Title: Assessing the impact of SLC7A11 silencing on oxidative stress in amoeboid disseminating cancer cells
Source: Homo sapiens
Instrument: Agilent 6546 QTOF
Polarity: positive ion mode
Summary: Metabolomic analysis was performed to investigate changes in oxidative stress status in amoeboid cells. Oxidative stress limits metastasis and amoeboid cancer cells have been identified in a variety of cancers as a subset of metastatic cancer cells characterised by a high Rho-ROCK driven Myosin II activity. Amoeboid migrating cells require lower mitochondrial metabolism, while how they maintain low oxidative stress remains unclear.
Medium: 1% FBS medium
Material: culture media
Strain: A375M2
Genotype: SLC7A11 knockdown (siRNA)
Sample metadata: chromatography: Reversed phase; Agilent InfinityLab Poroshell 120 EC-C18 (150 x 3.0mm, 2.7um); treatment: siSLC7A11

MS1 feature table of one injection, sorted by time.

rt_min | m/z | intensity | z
17.01 | 343.329 | 6.1e3 | -
17.03 | 451.160 | 3.2e4 | 1
17.03 | 449.144 | 1.3e4 | 1
17.03 | 393.304 | 1.2e4 | 1
17.03 | 555.392 | 1.0e4 | 1
17.03 | 371.323 | 9.8e3 | 1
17.03 | 268.261 | 6.3e3 | -
17.04 | 456.194 | 6.2e3 | -
17.08 | 242.282 | 3.2e4 | 1
17.11 | 513.262 | 5.9e3 | -
17.11 | 467.274 | 5.7e3 | 1
17.13 | 555.364 | 1.3e4 | -
17.14 | 258.276 | 1.9e4 | 1
17.14 | 373.159 | 1.6e4 | 1
17.19 | 412.317 | 4.0e4 | 1
17.19 | 319.055 | 1.7e4 | 1
17.21 | 256.261 | 1.3e4 | 1
17.21 | 315.153 | 5.6e3 | -
17.23 | 507.194 | 1.1e4 | 1
17.23 | 256.297 | 7.5e3 | -
17.23 | 476.354 | 5.8e3 | -
17.26 | 951.590 | 2.8e4 | 1
17.26 | 342.370 | 2.0e4 | 1
17.26 | 967.580 | 7.4e3 | 1
17.29 | 400.338 | 6.0e3 | -
17.31 | 391.326 | 1.5e4 | 1
17.33 | 617.243 | 2.1e4 | 1
17.33 | 554.592 | 7.8e3 | -
17.34 | 555.372 | 1.3e4 | -
17.36 | 340.354 | 2.1e4 | 1
17.36 | 329.133 | 1.0e4 | 1
17.41 | 395.164 | 1.7e4 | 1
17.43 | 393.149 | 7.2e3 | -
17.43 | 476.354 | 7.2e3 | -
17.44 | 339.117 | 2.4e4 | 1
17.44 | 305.281 | 1.2e4 | -
17.44 | 339.151 | 7.4e3 | 1
17.44 | 269.136 | 6.8e3 | -
17.44 | 295.187 | 5.6e3 | -
17.46 | 453.168 | 2.0e4 | 1
17.46 | 241.141 | 1.0e4 | 1
17.46 | 107.084 | 7.4e3 | -
17.46 | 135.079 | 6.7e3 | -
17.46 | 469.142 | 6.7e3 | -
17.48 | 163.074 | 6.7e3 | -
17.48 | 209.115 | 6.5e3 | -
17.53 | 321.128 | 2.7e4 | 1
17.53 | 417.140 | 1.4e4 | 1
17.53 | 569.380 | 5.7e3 | -
17.54 | 409.179 | 1.7e4 | 1
17.54 | 493.243 | 6.7e3 | 2
17.56 | 963.496 | 6.8e3 | 1
17.58 | 343.148 | 7.9e3 | -
17.58 | 351.175 | 6.3e3 | -
17.58 | 194.116 | 5.6e3 | -
17.59 | 335.216 | 8.7e3 | 1
17.61 | 919.471 | 2.7e4 | 1
17.61 | 471.229 | 7.4e3 | 2
17.63 | 307.073 | 6.9e3 | -
17.64 | 426.354 | 2.1e4 | 1
17.64 | 318.313 | 1.0e4 | -
17.64 | 235.130 | 9.8e3 | -
17.64 | 449.145 | 7.0e3 | -
17.64 | 647.385 | 6.8e3 | 1
17.66 | 399.145 | 3.9e4 | 1
17.66 | 411.195 | 2.8e4 | -
17.66 | 771.513 | 2.6e4 | 1
17.66 | 913.546 | 1.3e4 | 1
17.66 | 273.086 | 7.5e3 | -
17.68 | 427.169 | 6.3e3 | -
17.73 | 307.222 | 7.7e3 | -
17.74 | 555.392 | 1.2e4 | -
17.74 | 118.085 | 8.4e3 | -
17.74 | 451.190 | 8.0e3 | 1
17.74 | 249.107 | 7.6e3 | -
17.74 | 412.199 | 7.2e3 | -
17.78 | 315.154 | 1.2e4 | 1
17.78 | 423.195 | 9.9e3 | 1
17.79 | 539.205 | 2.4e4 | 1
17.79 | 310.233 | 1.4e4 | 1
17.79 | 342.370 | 6.4e3 | -
17.81 | 682.350 | 7.2e3 | 1
17.83 | 407.164 | 1.3e4 | 1
17.84 | 555.385 | 1.5e4 | -
17.88 | 555.366 | 2.2e4 | -
17.88 | 943.651 | 7.9e3 | -
17.89 | 808.574 | 5.7e3 | -
17.91 | 105.953 | 6.0e3 | -
17.91 | 930.667 | 5.7e3 | 1
17.93 | 257.134 | 8.8e3 | -
17.93 | 507.215 | 6.7e3 | 1
17.94 | 337.232 | 1.1e4 | 1
17.98 | 540.403 | 8.8e3 | -
17.99 | 963.497 | 1.7e4 | 1
18.01 | 493.243 | 1.3e4 | 2
18.01 | 300.286 | 8.1e3 | 1
18.03 | 525.227 | 2.2e4 | 1
18.03 | 430.386 | 5.7e3 | 1
18.04 | 381.258 | 1.6e4 | 1
18.04 | 539.242 | 1.4e4 | 1
18.04 | 103.954 | 1.0e4 | -
18.04 | 425.284 | 8.9e3 | 1
18.06 | 471.230 | 1.1e4 | 2
18.06 | 935.445 | 6.5e3 | 1
18.06 | 516.375 | 6.5e3 | -
18.09 | 520.248 | 1.0e4 | 1
18.09 | 268.298 | 7.9e3 | 1
18.09 | 116.088 | 7.3e3 | -
18.09 | 571.359 | 5.7e3 | -
18.11 | 451.169 | 1.1e4 | 1
18.13 | 944.669 | 5.6e3 | -
18.14 | 495.216 | 2.7e4 | 1
18.16 | 303.154 | 1.0e4 | -
18.19 | 601.249 | 2.1e4 | 1
18.21 | 305.154 | 7.9e3 | -
18.21 | 303.060 | 6.0e3 | -
18.23 | 337.102 | 2.1e4 | 1
18.23 | 523.211 | 5.7e3 | 1
18.24 | 167.069 | 2.4e4 | 1
18.24 | 853.510 | 1.3e4 | 1
18.24 | 147.079 | 1.1e4 | -
18.24 | 121.027 | 7.8e3 | -
18.24 | 729.381 | 7.0e3 | 1
18.26 | 323.157 | 2.5e4 | 1
18.26 | 839.282 | 1.3e4 | 1
18.26 | 337.159 | 8.6e3 | -
18.26 | 384.091 | 8.3e3 | 1
18.28 | 339.175 | 1.2e4 | 1
18.28 | 430.240 | 1.0e4 | -
18.29 | 599.233 | 8.0e3 | 1
18.31 | 282.277 | 3.4e4 | 1
18.33 | 407.164 | 1.2e4 | 1
18.33 | 221.115 | 7.0e3 | -
18.34 | 429.237 | 2.9e4 | -
18.34 | 673.202 | 5.8e3 | -
18.36 | 312.360 | 3.6e4 | 1
18.36 | 415.269 | 1.6e4 | -
18.36 | 372.362 | 1.3e4 | -
18.36 | 424.199 | 6.8e3 | -
18.38 | 944.654 | 7.7e3 | 1
18.39 | 389.170 | 8.2e3 | -
18.39 | 365.190 | 7.9e3 | -
18.39 | 367.149 | 6.1e3 | -
18.41 | 423.196 | 2.0e4 | -
18.41 | 309.276 | 1.9e4 | 1
18.41 | 226.949 | 8.6e3 | -
18.43 | 653.357 | 7.0e3 | 1
18.45 | 372.344 | 1.9e4 | 1
18.45 | 481.254 | 5.6e3 | -
18.46 | 803.537 | 3.9e4 | 1
18.46 | 391.281 | 1.2e4 | -
18.48 | 930.669 | 9.8e3 | 1
18.50 | 944.658 | 7.2e3 | -
18.51 | 397.160 | 5.9e3 | -
18.53 | 186.220 | 2.8e4 | -
18.55 | 609.331 | 2.2e4 | 1
18.58 | 298.345 | 3.8e4 | 1
18.58 | 495.215 | 5.6e3 | -
18.60 | 353.133 | 1.4e4 | 1
18.61 | 943.655 | 1.2e4 | -
18.63 | 599.232 | 5.7e3 | -
18.68 | 416.370 | 1.6e4 | 1
18.68 | 209.152 | 1.0e4 | -
18.68 | 556.367 | 8.6e3 | -
18.68 | 333.312 | 5.9e3 | 1
18.73 | 549.233 | 3.8e4 | 1
18.75 | 571.359 | 8.0e3 | -
18.76 | 317.205 | 5.6e3 | -
18.78 | 556.395 | 5.8e3 | -
18.80 | 381.143 | 6.2e3 | -
18.81 | 879.513 | 5.9e3 | 1
18.83 | 149.022 | 3.1e4 | 1
18.83 | 324.372 | 6.6e3 | -
18.85 | 323.120 | 2.6e4 | 1
18.85 | 365.112 | 2.2e4 | 1
18.85 | 301.139 | 1.3e4 | -
18.88 | 413.190 | 2.1e4 | 1
18.90 | 556.387 | 7.6e3 | -
18.90 | 481.401 | 7.1e3 | 1
18.91 | 885.516 | 3.0e4 | 1
18.91 | 147.079 | 1.7e4 | -
18.91 | 761.388 | 6.6e3 | 1
18.91 | 519.345 | 6.2e3 | 1
18.91 | 411.090 | 6.1e3 | -
18.91 | 901.508 | 5.9e3 | 1
18.95 | 347.180 | 1.1e4 | 1
18.96 | 498.303 | 9.0e3 | 1
18.96 | 369.381 | 7.1e3 | 1
18.98 | 475.321 | 1.5e4 | 1
19.00 | 556.373 | 8.1e3 | -
19.00 | 457.150 | 7.0e3 | 1
19.01 | 437.211 | 5.8e3 | -
19.03 | 431.295 | 3.9e4 | 1
19.03 | 311.292 | 2.3e4 | 1
19.03 | 556.453 | 1.3e4 | 1
19.03 | 426.339 | 6.0e3 | 1
19.06 | 200.199 | 6.8e3 | -
19.06 | 313.232 | 6.2e3 | -
19.08 | 556.366 | 7.8e3 | 1
19.08 | 1052.860 | 6.8e3 | -
19.08 | 382.313 | 5.6e3 | -
19.10 | 299.217 | 2.3e4 | 1
19.10 | 354.407 | 6.1e3 | -
19.11 | 351.176 | 1.3e4 | 1
19.11 | 428.371 | 8.6e3 | -
19.15 | 312.360 | 3.8e4 | 1
19.15 | 351.174 | 1.1e4 | -
19.16 | 400.376 | 3.3e4 | 1
19.16 | 439.227 | 1.1e4 | 1
19.21 | 289.152 | 3.4e4 | 1
19.21 | 642.313 | 6.8e3 | -
19.21 | 465.243 | 6.3e3 | -
19.23 | 319.222 | 1.5e4 | 1
19.25 | 1052.859 | 7.1e3 | -
19.25 | 497.218 | 6.0e3 | -
19.26 | 641.309 | 1.6e4 | -
19.26 | 451.226 | 1.4e4 | -
19.28 | 345.165 | 1.1e4 | -
19.28 | 431.312 | 7.4e3 | -
19.28 | 444.402 | 6.8e3 | -
19.28 | 576.461 | 5.8e3 | -
19.30 | 305.171 | 7.2e3 | -
19.31 | 241.120 | 1.6e4 | 1
19.31 | 213.126 | 1.5e4 | 1
19.31 | 273.146 | 1.3e4 | -
19.33 | 351.133 | 2.1e4 | 1
19.33 | 243.134 | 1.5e4 | -
19.33 | 865.535 | 1.1e4 | 1
19.36 | 633.340 | 5.7e3 | -
19.38 | 231.136 | 6.2e3 | -
19.40 | 143.084 | 9.9e3 | -
19.40 | 199.110 | 9.1e3 | -
19.41 | 388.387 | 4.0e4 | 1
19.41 | 227.105 | 1.0e4 | -
19.41 | 517.413 | 6.3e3 | -
19.41 | 435.196 | 6.2e3 | -
19.43 | 415.205 | 8.9e3 | -
19.45 | 584.482 | 1.2e4 | -
19.45 | 1051.854 | 1.0e4 | -
19.45 | 564.333 | 6.8e3 | 1
19.46 | 1055.802 | 7.8e3 | 1
19.48 | 189.126 | 1.1e4 | -
19.48 | 419.201 | 5.9e3 | -
19.50 | 249.183 | 1.3e4 | -
19.50 | 493.237 | 1.3e4 | 1
19.51 | 567.274 | 2.4e4 | 1
19.51 | 352.243 | 2.1e4 | 1
19.51 | 389.381 | 5.6e3 | -
19.53 | 866.648 | 5.8e3 | 1
19.56 | 465.242 | 2.0e4 | 1
19.56 | 850.547 | 7.2e3 | 1
19.60 | 235.131 | 2.1e4 | 1
19.60 | 813.561 | 1.0e4 | 1
19.60 | 726.498 | 7.3e3 | -
19.60 | 577.200 | 6.6e3 | -
19.61 | 340.392 | 3.2e4 | 1
19.61 | 294.204 | 3.1e4 | 1
19.61 | 161.095 | 2.9e4 | 1
19.61 | 203.105 | 2.2e4 | 1
19.61 | 315.133 | 2.2e4 | 1
19.61 | 277.178 | 1.7e4 | 1
19.61 | 575.329 | 1.0e4 | 1
19.61 | 435.196 | 8.5e3 | -
19.61 | 179.105 | 8.1e3 | -
19.61 | 487.356 | 6.0e3 | -
19.61 | 471.289 | 5.8e3 | 1
19.63 | 322.235 | 6.4e3 | -
19.65 | 607.238 | 1.7e4 | 1
19.68 | 460.412 | 8.1e3 | -
19.68 | 408.306 | 8.1e3 | 1
19.68 | 801.491 | 6.2e3 | 1
19.71 | 451.227 | 6.6e3 | -
19.71 | 558.269 | 6.1e3 | -
19.75 | 757.465 | 7.8e3 | 1
19.75 | 452.516 | 6.9e3 | -
19.76 | 479.258 | 1.6e4 | 1
19.76 | 530.420 | 9.1e3 | -
19.78 | 399.234 | 1.2e4 | -
19.78 | 416.261 | 9.0e3 | -
19.80 | 497.211 | 1.1e4 | 1
19.80 | 437.191 | 9.1e3 | -
19.80 | 713.440 | 9.0e3 | 1
19.80 | 458.282 | 7.0e3 | -
19.80 | 262.141 | 5.6e3 | -
19.81 | 484.251 | 3.4e4 | 1
19.81 | 505.180 | 2.4e4 | 1
19.81 | 395.204 | 2.2e4 | 1
19.81 | 1019.602 | 1.7e4 | 1
19.81 | 526.272 | 1.3e4 | 1
19.81 | 225.110 | 1.0e4 | -
19.81 | 467.223 | 7.9e3 | -
19.81 | 565.294 | 6.3e3 | -
19.83 | 365.133 | 2.3e4 | 1
19.83 | 512.281 | 8.1e3 | 1
19.85 | 669.414 | 1.4e4 | -
19.86 | 519.410 | 1.3e4 | -
19.86 | 565.229 | 1.0e4 | 1
19.86 | 480.401 | 8.6e3 | 1
19.86 | 601.352 | 5.8e3 | -
19.90 | 421.229 | 3.6e4 | 1
19.90 | 475.227 | 2.6e4 | 1
19.90 | 625.389 | 1.7e4 | 1
19.90 | 593.289 | 1.0e4 | 1
19.90 | 445.253 | 9.2e3 | -
19.91 | 691.325 | 6.1e3 | -
19.93 | 529.424 | 1.2e4 | -
